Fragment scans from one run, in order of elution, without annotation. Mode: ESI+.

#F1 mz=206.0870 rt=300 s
77.039 : 17
79.053 : 68
79.060 : 24
91.053 : 37
105.073 : 51
107.089 : 25
119.083 : 20
121.029 : 80
121.102 : 21
131.074 : 93
133.075 : 30
145.093 : 35
146.098 : 24
149.026 : 100
149.089 : 15
149.100 : 31
175.088 : 15
206.090 : 20

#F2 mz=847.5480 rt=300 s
847.407 : 1
847.438 : 1
847.552 : 100

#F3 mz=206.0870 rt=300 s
79.055 : 43
91.051 : 14
91.055 : 42
105.074 : 21
107.082 : 39
107.091 : 19
119.088 : 32
121.025 : 41
121.032 : 100
131.077 : 98
133.104 : 35
146.097 : 33
146.109 : 15
149.018 : 19
149.026 : 94
149.097 : 39
177.102 : 28
178.131 : 23

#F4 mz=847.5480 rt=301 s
847.552 : 100

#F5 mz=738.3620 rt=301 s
118.067 : 2
129.066 : 26
146.060 : 33
147.076 : 9
220.171 : 11
248.165 : 23
249.170 : 3
292.129 : 54
293.135 : 7
473.204 : 11
539.287 : 100
540.290 : 31
541.304 : 2
721.361 : 3

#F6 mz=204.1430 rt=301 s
132.082 : 7
134.097 : 80
135.103 : 8
144.081 : 3
146.097 : 16
147.105 : 10
158.097 : 4
160.112 : 100
161.116 : 9
161.123 : 3
174.128 : 32
175.127 : 2
175.136 : 3

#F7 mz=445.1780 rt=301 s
84.045 : 2
102.055 : 2
103.052 : 2
120.074 : 3
120.081 : 11
135.083 : 3
146.064 : 6
200.138 : 3
208.168 : 3
213.204 : 3
219.122 : 3
274.217 : 3
333.081 : 100
334.074 : 2
334.093 : 3
342.263 : 4
381.113 : 3
428.275 : 3

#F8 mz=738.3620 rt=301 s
129.067 : 29
146.061 : 39
147.077 : 11
220.170 : 9
248.166 : 24
249.170 : 3
292.130 : 54
293.135 : 7
473.204 : 13
474.205 : 2
539.286 : 100
540.291 : 28
721.353 : 2
721.384 : 3

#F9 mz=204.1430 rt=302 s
121.090 : 2
132.078 : 3
132.086 : 3
134.097 : 84
135.103 : 7
144.083 : 2
146.098 : 12
147.104 : 12
160.112 : 100
161.115 : 10
174.129 : 34
175.130 : 3

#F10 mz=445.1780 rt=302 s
110.071 : 4
114.093 : 8
120.078 : 9
120.086 : 9
133.104 : 3
146.063 : 6
156.078 : 9
244.164 : 6
269.200 : 3
274.118 : 3
313.161 : 4
333.079 : 100
334.085 : 10
342.267 : 4
401.230 : 4
410.227 : 4
410.249 : 5
428.257 : 3

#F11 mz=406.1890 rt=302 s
129.096 : 19
133.100 : 26
134.053 : 18
151.090 : 18
163.118 : 32
247.166 : 18
263.153 : 18
307.152 : 19
324.130 : 22
324.153 : 31
347.177 : 37
348.199 : 27
365.191 : 100
365.218 : 20
372.133 : 18
388.129 : 18
388.186 : 23
393.709 : 21

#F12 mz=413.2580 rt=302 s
100.113 : 6
114.092 : 100
115.098 : 5
155.124 : 6
155.134 : 12
196.170 : 9
209.162 : 6
210.149 : 11
212.173 : 6
213.197 : 5
220.187 : 7
227.174 : 7
228.160 : 19
268.216 : 8
268.716 : 7
322.248 : 6
326.280 : 14
341.246 : 8

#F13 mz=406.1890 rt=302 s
107.051 : 12
107.091 : 13
114.092 : 30
114.104 : 16
115.099 : 14
120.080 : 15
138.095 : 18
146.062 : 22
154.080 : 12
205.090 : 13
220.138 : 12
296.210 : 13
347.181 : 21
365.192 : 100
365.211 : 40
366.205 : 17
388.126 : 17
390.299 : 13

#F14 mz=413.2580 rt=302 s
96.083 : 4
100.111 : 7
114.092 : 100
155.127 : 5
155.136 : 8
196.169 : 11
209.166 : 10
210.148 : 11
212.180 : 5
213.196 : 12
227.182 : 5
228.154 : 9
228.167 : 7
268.209 : 5
309.256 : 5
322.254 : 9
323.233 : 7
326.280 : 13

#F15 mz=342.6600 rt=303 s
70.065 : 15
112.088 : 11
114.092 : 13
114.101 : 10
116.071 : 10
119.049 : 10
120.081 : 12
123.046 : 12
127.113 : 32
135.070 : 32
136.077 : 22
146.058 : 15
159.101 : 19
165.056 : 12
175.121 : 24
201.099 : 100
203.081 : 15
320.171 : 11

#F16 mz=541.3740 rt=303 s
114.092 : 42
184.133 : 10
209.166 : 7
227.176 : 9
228.161 : 70
229.164 : 6
245.185 : 7
279.205 : 9
297.213 : 4
340.261 : 15
341.245 : 100
342.249 : 14
358.270 : 11
392.293 : 5
410.290 : 5
410.305 : 13
523.388 : 19
524.377 : 18

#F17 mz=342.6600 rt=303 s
70.065 : 16
91.055 : 13
114.092 : 16
120.083 : 48
123.044 : 29
127.111 : 21
135.069 : 39
136.077 : 24
146.062 : 20
149.022 : 19
149.029 : 18
158.096 : 18
165.055 : 13
175.120 : 59
201.098 : 100
204.981 : 64
207.062 : 15
254.126 : 17

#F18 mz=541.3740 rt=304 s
114.093 : 49
184.132 : 10
209.171 : 6
210.152 : 6
227.179 : 11
228.161 : 73
228.175 : 12
245.187 : 7
279.209 : 7
297.217 : 6
323.244 : 5
340.256 : 11
341.245 : 100
342.246 : 13
358.274 : 17
410.303 : 19
523.388 : 30
524.370 : 19

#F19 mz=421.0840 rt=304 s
149.024 : 33
171.006 : 19
185.063 : 3
207.065 : 55
208.074 : 3
229.047 : 100
230.051 : 9
305.096 : 3

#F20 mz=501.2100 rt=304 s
241.080 : 13
342.146 : 5
370.138 : 3
388.147 : 100
389.151 : 13

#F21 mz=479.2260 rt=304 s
120.081 : 100
121.086 : 5
132.100 : 3
165.028 : 2
201.089 : 8
207.061 : 2
207.115 : 36
208.116 : 4
235.105 : 4
235.115 : 4
235.872 : 3
279.171 : 9
279.188 : 2
302.152 : 13
303.151 : 2
359.144 : 2
439.192 : 2
479.230 : 8

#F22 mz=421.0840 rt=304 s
149.024 : 33
171.007 : 15
207.065 : 51
208.070 : 5
229.048 : 100
230.053 : 5
305.102 : 4

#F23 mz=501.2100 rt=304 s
114.094 : 2
241.074 : 7
241.086 : 7
301.160 : 2
342.153 : 2
388.148 : 100
389.151 : 10

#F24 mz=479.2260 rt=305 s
114.092 : 4
114.099 : 4
120.081 : 100
121.084 : 7
132.101 : 5
183.081 : 6
187.161 : 5
207.065 : 7
207.115 : 35
208.106 : 4
279.171 : 7
279.211 : 4
302.152 : 9
391.185 : 3
403.270 : 4
461.230 : 6
461.283 : 6
479.224 : 9

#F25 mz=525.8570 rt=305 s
114.091 : 100
210.146 : 12
212.178 : 12
220.186 : 10
227.176 : 29
228.162 : 26
244.201 : 11
268.212 : 27
324.759 : 35
325.256 : 19
333.267 : 18
340.258 : 24
341.242 : 13
381.295 : 17
396.800 : 13
397.300 : 13
453.336 : 13
453.355 : 13

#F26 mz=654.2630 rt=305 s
146.058 : 16
172.098 : 11
200.093 : 7
246.126 : 6
274.120 : 53
275.118 : 6
292.128 : 31
293.119 : 20
310.141 : 18
311.145 : 6
345.146 : 19
347.142 : 6
392.168 : 5
393.145 : 26
410.174 : 8
455.193 : 100
456.196 : 26
637.263 : 5

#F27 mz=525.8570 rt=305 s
100.114 : 15
114.091 : 100
114.099 : 33
210.149 : 32
227.178 : 39
228.159 : 59
245.190 : 18
268.213 : 37
276.729 : 15
324.755 : 35
340.258 : 19
341.247 : 46
381.301 : 58
381.798 : 20
396.798 : 15
397.310 : 25
453.851 : 18
454.330 : 18

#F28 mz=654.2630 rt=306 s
146.061 : 13
172.100 : 13
273.082 : 4
274.119 : 32
275.121 : 5
292.131 : 30
293.116 : 23
310.141 : 20
319.101 : 4
345.142 : 13
393.146 : 15
398.172 : 4
410.171 : 4
427.205 : 5
438.169 : 9
455.193 : 100
456.196 : 21
637.469 : 4

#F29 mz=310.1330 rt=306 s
81.042 : 34
82.074 : 37
91.057 : 89
121.064 : 58
124.080 : 40
135.125 : 46
147.040 : 100
147.049 : 89
151.120 : 48
157.101 : 45
163.135 : 34
164.139 : 40
173.104 : 58
192.135 : 46
203.037 : 40
219.082 : 35
249.145 : 39
275.092 : 35

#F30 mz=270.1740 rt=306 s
74.021 : 13
74.026 : 14
83.088 : 11
91.055 : 5
93.071 : 8
96.080 : 6
100.114 : 11
114.093 : 100
115.111 : 8
134.105 : 6
138.130 : 5
142.119 : 6
142.128 : 7
148.122 : 14
156.105 : 14
196.165 : 5
211.162 : 6
214.198 : 5

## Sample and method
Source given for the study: cover crops
Preparation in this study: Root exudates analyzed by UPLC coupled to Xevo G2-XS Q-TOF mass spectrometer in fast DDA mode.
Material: root exudate
Project: CoverCrop RootExudates LCMS/MS DDA
MassIVE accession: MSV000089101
